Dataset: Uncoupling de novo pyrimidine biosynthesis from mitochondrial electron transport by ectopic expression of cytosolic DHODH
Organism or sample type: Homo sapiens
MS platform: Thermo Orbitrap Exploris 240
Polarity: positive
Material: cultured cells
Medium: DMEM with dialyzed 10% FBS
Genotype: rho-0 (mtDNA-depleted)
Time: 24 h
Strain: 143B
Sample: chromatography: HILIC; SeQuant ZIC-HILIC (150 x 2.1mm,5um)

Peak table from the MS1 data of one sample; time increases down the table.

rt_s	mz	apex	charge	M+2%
447	73.791	1.2e5	-	-
447	681.121	9.5e4	-	-
447	172.097	8.1e4	-	-
447	114.055	7.7e4	-	-
447	399.145	7.7e4	-	-
447	167.107	7.6e4	-	-
447	563.143	7.6e4	-	-
447	299.258	7.1e4	-	-
447	542.164	6.0e4	-	-
448	436.150	1.7e5	-	-
448	565.194	7.8e4	-	-
448	95.060	7.5e4	-	-
448	289.049	6.3e4	-	-
448	223.181	6.2e4	-	-
449	116.071	7.3e5	-	-
449	191.040	4.7e5	-	-
449	275.135	4.6e5	-	-
449	498.124	2.7e5	-	-
449	100.112	1.5e5	-	-
449	588.179	1.0e5	-	-
449	112.087	9.8e4	-	-
449	117.066	8.4e4	-	-
449	236.136	8.1e4	-	-
449	87.044	7.7e4	-	-
449	374.037	7.7e4	-	-
449	89.071	6.8e4	-	-
449	185.032	3.2e5	-	-
449	520.182	1.1e5	-	-
449	345.084	8.7e4	-	-
449	331.071	7.5e4	-	-
450	147.070	7.1e5	-	-
450	315.127	3.4e5	-	-
450	189.123	1.3e5	-	-
450	331.093	1.3e5	-	-
450	123.040	9.0e4	-	-
451	195.123	5.9e5	-	-
451	151.048	3.7e5	-	-
451	152.032	3.3e5	-	-
451	130.045	2.7e5	-	-
451	541.161	2.4e5	-	-
451	328.197	1.8e5	-	-
451	337.109	1.4e5	-	-
452	130.047	5.2e5	-	-
452	147.100	3.8e5	-	-
452	147.054	2.4e5	-	-
452	370.052	2.1e5	-	-
452	495.134	1.5e5	-	-
452	147.055	1.4e5	-	-
452	294.155	1.2e5	-	-
452	312.165	1.1e5	-	-
452	130.159	1.1e5	-	-
452	172.153	8.5e4	-	-
453	477.162	2.3e5	-	-
453	349.066	2.1e5	-	-
453	559.158	2.0e5	-	-
453	90.091	1.5e5	-	-
453	315.115	8.9e4	-	-
453	388.254	7.8e4	-	-
453	314.269	6.9e4	-	-
453	139.123	6.1e4	-	-
454	131.047	4.7e5	-	-
454	246.181	1.6e5	-	-
454	251.070	1.5e5	-	-
454	516.122	1.3e5	-	-
454	196.126	1.1e5	-	-
454	377.203	8.2e4	-	-
454	240.171	6.8e4	-	-
455	293.146	8.4e5	1	-
455	171.076	5.6e5	-	-
455	132.106	1.7e5	-	-
455	298.097	1.5e5	-	-
455	677.137	1.3e5	-	-
455	492.107	1.2e5	-	-
455	85.052	8.0e4	-	-
456	655.154	2.5e5	-	-
456	832.166	1.2e5	-	-
456	85.028	7.6e4	-	-
457	85.048	5.4e5	-	-
457	132.098	2.2e5	-	-
457	325.179	1.8e5	-	-
457	79.054	1.3e5	-	-
457	332.077	1.1e5	-	-
457	146.081	1.0e5	-	-
457	223.180	8.5e4	-	-
458	73.791	5.0e5	-	-
458	308.078	3.3e5	-	-
458	147.092	2.0e5	-	-
458	244.023	1.5e5	-	-
458	96.081	1.4e5	-	-
458	278.171	1.3e5	-	-
458	396.332	1.3e5	-	-
458	80.049	1.2e5	-	-
458	73.902	9.8e4	-	-
458	97.065	9.5e4	-	-
459	225.054	2.8e5	-	-
459	542.069	2.5e5	-	-
459	77.022	1.6e5	-	-
459	196.080	1.6e5	-	-
459	426.048	1.4e5	-	-
459	176.092	1.2e5	-	-
459	510.080	1.0e5	-	-
459	147.048	7.8e4	-	-
459	279.093	7.5e4	-	-
459	228.196	7.5e4	-	-
460	190.071	6.4e5	-	-
460	115.075	3.5e5	-	-
460	136.062	2.0e5	-	-
460	252.144	1.9e5	-	-
460	97.991	9.7e4	-	-
460	298.186	8.3e4	-	-
460	724.084	6.5e4	-	-
461	146.092	5.8e5	-	-
461	272.258	1.6e5	-	-
461	134.106	1.4e5	-	-
461	428.037	1.1e5	-	-
461	213.101	1.0e5	-	-
461	70.065	6.4e4	-	-
462	454.160	2.4e5	-	-
462	220.081	1.9e5	-	-
462	501.168	1.5e5	-	-
462	333.565	1.4e5	-	-
462	286.151	1.2e5	-	-
462	630.186	1.1e5	-	-
462	400.244	1.1e5	-	-
462	196.126	8.9e4	-	-
462	369.005	7.0e4	-	-
462	130.086	6.1e4	-	-
462	133.061	1.1e6	-	-
462	386.068	2.7e5	-	-
462	308.060	9.9e4	-	-
462	345.084	7.2e4	-	-
463	869.533	2.9e5	-	-
463	308.072	2.3e5	-	-
463	521.175	1.6e5	-	-
463	308.115	1.5e5	-	-
463	245.059	1.1e5	-	-
464	179.048	9.1e5	1	-
464	195.123	5.0e5	-	-
464	77.023	4.6e5	-	-
464	76.021	4.5e5	-	-
464	144.982	4.4e5	-	-
464	233.059	3.9e5	-	-
464	177.033	2.9e5	-	-
464	162.022	1.8e5	-	-
464	323.102	1.3e5	-	-
464	290.081	1.3e5	-	-
464	99.055	9.6e4	-	-
464	366.006	9.5e4	-	-
464	106.086	8.3e4	-	-
464	436.150	7.4e4	-	-
465	118.086	3.9e5	-	-
465	360.150	2.4e5	-	-
465	146.980	2.3e5	-	-
465	364.011	2.2e5	-	-
465	68.353	2.1e5	-	-
465	184.090	1.5e5	-	-
465	89.107	9.0e4	-	-
465	276.155	8.5e4	-	-
465	76.022	8.3e4	-	-
465	123.040	6.8e4	-	-
465	210.196	6.3e4	-	-
465	326.109	6.1e4	-	-
465	370.234	5.7e4	-	-
465	288.065	5.6e4	-	-
466	190.107	1.0e6	-	-
466	306.076	6.1e5	1	19
466	289.049	3.4e5	-	-
466	339.264	8.1e4	-	-
466	128.071	6.8e4	-	-
467	308.100	8.6e5	-	-
467	869.455	2.0e5	-	-
467	551.124	1.7e5	-	-
467	291.065	1.4e5	-	-
467	336.274	1.0e5	-	-
467	148.083	9.9e4	-	-
467	299.258	9.1e4	-	-
467	768.123	9.1e4	-	-
467	117.066	7.1e4	-	-
467	77.274	6.1e4	-	-
468	172.060	7.8e5	-	-
468	284.197	1.8e5	-	-
468	235.129	1.7e5	-	-
468	671.095	1.1e5	-	-
468	653.122	9.9e4	-	-
468	88.047	9.1e4	-	-
468	304.162	8.9e4	-	-
468	331.071	7.1e4	-	-
468	70.795	5.6e4	-	-
469	798.241	2.8e5	1	-
469	659.139	1.9e5	-	-
469	233.077	1.5e5	-	-
469	380.301	6.9e4	-	-
470	185.071	6.2e5	-	-
470	244.166	6.2e5	-	-
470	346.047	5.2e5	-	-
470	272.172	3.5e5	-	-
470	820.223	2.1e5	-	-
470	212.053	2.0e5	-	-
470	130.052	1.9e5	-	-
470	69.033	1.6e5	-	-
470	340.028	1.4e5	-	-
470	269.211	9.8e4	-	-
470	371.316	9.4e4	-	-
471	545.129	2.8e5	-	-
471	315.159	2.1e5	-	-
471	352.055	2.0e5	-	-
471	268.139	1.3e5	-	-
471	158.165	1.2e5	-	-
471	312.165	1.2e5	-	-
471	113.107	1.1e5	-	-
471	395.119	1.1e5	-	-
471	72.044	1.0e5	-	-
471	105.068	1.0e5	-	-
471	573.106	8.9e4	-	-
471	112.087	8.7e4	-	-
471	531.137	6.5e4	-	-
471	335.279	5.6e4	-	-
472	365.105	2.1e5	-	-
472	490.177	1.1e5	-	-
472	85.028	1.1e5	-	-
472	228.196	9.2e4	-	-
473	361.183	8.7e5	1	-
473	523.147	6.1e5	-	-
473	101.060	3.4e5	-	-
473	338.182	3.1e5	-	-
473	535.121	2.6e5	-	-
473	728.195	1.7e5	-	-
473	329.193	1.6e5	-	-
473	252.108	1.6e5	-	-
473	192.024	1.4e5	-	-
473	529.113	1.3e5	-	-
473	304.187	1.1e5	-	-
473	511.064	1.0e5	-	-
473	314.269	8.7e4	-	-
474	198.052	4.5e5	-	-
474	184.083	3.3e5	-	-
474	869.687	2.5e5	-	-
474	333.177	2.1e5	-	-
474	493.153	1.6e5	-	-
474	184.050	1.3e5	-	-
474	217.107	1.1e5	-	-
475	238.045	5.9e5	-	-
475	149.057	4.0e5	-	-
475	431.119	2.1e5	-	-
475	327.008	1.8e5	-	-
475	247.227	1.8e5	-	-
475	213.095	1.8e5	-	-
475	359.148	1.5e5	-	-
475	443.093	1.4e5	-	-
475	425.045	1.3e5	-	-
475	382.019	1.2e5	-	-
476	148.064	5.3e5	-	-
476	217.067	2.6e5	-	-
476	131.034	1.6e5	-	-
476	284.033	1.4e5	-	-
476	421.111	9.9e5	-	-
476	148.057	6.4e5	-	-
476	184.033	2.2e5	-	-
476	423.075	1.7e5	-	-
476	375.091	1.6e5	-	-
476	148.035	1.0e5	-	-
477	353.109	6.2e5	-	-
477	98.984	4.1e5	-	-
477	60.044	3.1e5	-	-
477	88.039	2.2e5	-	-
477	352.306	1.8e5	-	-
477	149.067	1.8e5	-	-
478	91.785	5.5e5	-	-
478	842.034	3.0e5	-	-
478	604.178	3.0e5	-	-
478	183.161	2.1e5	-	-
478	417.143	1.2e5	-	-
479	428.110	6.0e5	1	-
479	390.125	4.0e5	-	-
479	263.050	3.7e5	-	-
479	226.928	3.7e5	-	-
479	427.232	2.6e5	-	-
479	240.143	1.9e5	-	-
479	80.974	1.7e5	-	-
480	184.061	1.1e6	-	-
480	377.151	6.6e5	-	-
480	869.610	5.0e5	-	-
481	91.785	6.7e5	-	-
481	561.197	5.4e5	-	-
481	226.925	5.1e5	-	-
481	592.162	2.9e5	-	-
481	71.073	1.9e5	-	-
481	344.228	1.4e5	-	-
482	184.083	1.2e6	-	-
482	98.984	6.6e5	-	-
482	378.124	3.2e5	-	-
482	470.144	2.5e5	-	-
482	63.092	2.0e5	-	-
482	696.206	1.7e5	-	-
482	477.646	1.3e5	-	-
482	130.086	1.1e5	-	-
483	368.137	1.1e6	-	-
483	572.188	9.8e5	-	-
483	86.096	9.7e5	-	-
483	184.056	8.4e5	-	-
483	184.092	8.3e5	-	-
483	297.588	6.6e5	-	-
483	61.134	5.1e5	-	-
483	480.655	5.0e5	2	-
483	733.272	4.8e5	-	-
483	560.217	4.0e5	-	-
483	367.163	3.5e5	-	-
483	397.157	2.9e5	-	-
483	329.005	2.6e5	-	-
483	405.095	2.2e5	-	-
483	294.580	1.8e5	-	-
483	449.088	1.8e5	-	-
483	283.175	1.3e5	-	-
484	634.196	2.3e5	-	-
484	271.227	1.4e5	-	-
484	256.175	1.3e5	-	-
484	87.044	1.1e5	-	-
485	352.306	1.4e5	-	-
486	428.179	9.9e5	1	-
486	487.099	1.4e5	-	-
486	314.269	1.3e5	-	-
486	400.112	1.3e5	-	-
486	298.090	1.2e5	-	-
487	245.113	1.1e6	-	-
487	308.579	2.1e5	-	-
487	381.104	2.1e5	-	-
487	327.572	1.5e5	-	-
487	162.076	1.4e5	-	-
487	199.169	1.1e5	-	-
487	281.058	1.0e5	-	-
488	417.143	3.2e5	-	-
488	382.019	2.5e5	-	-
488	307.575	1.5e5	-	-
488	397.166	1.2e5	-	-
488	345.106	1.2e5	-	-
488	462.121	1.2e5	-	-
488	227.201	1.0e5	-	-
488	336.577	1.0e5	-	-
488	350.290	8.1e4	-	-
488	565.085	7.5e4	-	-
488	222.029	5.2e5	-	-
488	218.150	2.6e5	-	-
488	284.033	2.0e5	-	-
488	535.121	1.9e5	-	-
488	212.088	1.0e5	-	-
488	241.216	9.3e4	-	-
488	118.061	9.2e4	-	-
488	113.107	7.5e4	-	-
488	209.173	7.2e4	-	-
488	546.203	7.0e4	-	-
488	394.316	5.6e4	-	-
488	433.117	5.4e4	-	-
489	134.045	8.3e5	-	-
489	582.211	4.2e5	1	-
489	228.037	2.2e5	-	-
489	176.103	2.0e5	-	-
489	401.216	1.7e5	-	-
489	456.201	1.2e5	-	-
489	893.522	1.2e5	-	-
489	473.139	1.0e5	-	-
489	306.076	8.0e4	-	-
489	267.144	6.9e4	-	-
489	101.060	5.6e4	-	-
490	416.112	1.5e5	-	-
490	219.098	1.2e5	-	-
490	220.133	1.1e5	-	-
490	375.091	9.0e4	-	-
490	313.176	7.8e4	-	-
490	363.999	6.5e4	-	-
490	209.138	6.4e4	-	-
490	563.230	6.2e4	-	-
491	246.156	3.1e5	-	-
491	548.172	2.3e5	-	-
491	352.055	1.5e5	-	-
491	568.185	1.4e5	-	-
491	275.053	1.2e5	-	-
491	169.058	1.2e5	-	-
491	159.076	9.2e4	-	-
491	423.183	9.0e4	-	-
491	172.153	8.4e4	-	-
491	248.161	7.1e4	-	-
491	297.243	6.9e4	-	-
491	326.014	6.9e4	-	-
491	249.108	6.2e4	-	-
492	358.122	2.4e5	-	-
492	361.075	1.5e5	-	-
492	315.159	1.2e5	-	-
492	158.165	1.2e5	-	-
492	268.139	1.0e5	-	-
493	330.073	9.6e5	-	-
493	373.031	1.0e5	1	-
493	310.113	7.9e4	-	-
493	172.097	7.7e4	-	-
493	188.997	5.9e4	-	-
494	336.140	2.7e5	-	-
494	348.071	1.4e5	-	-
494	212.089	1.0e5	-	-
494	721.673	8.0e4	-	-
494	112.087	7.9e4	-	-
494	445.165	7.3e4	-	-
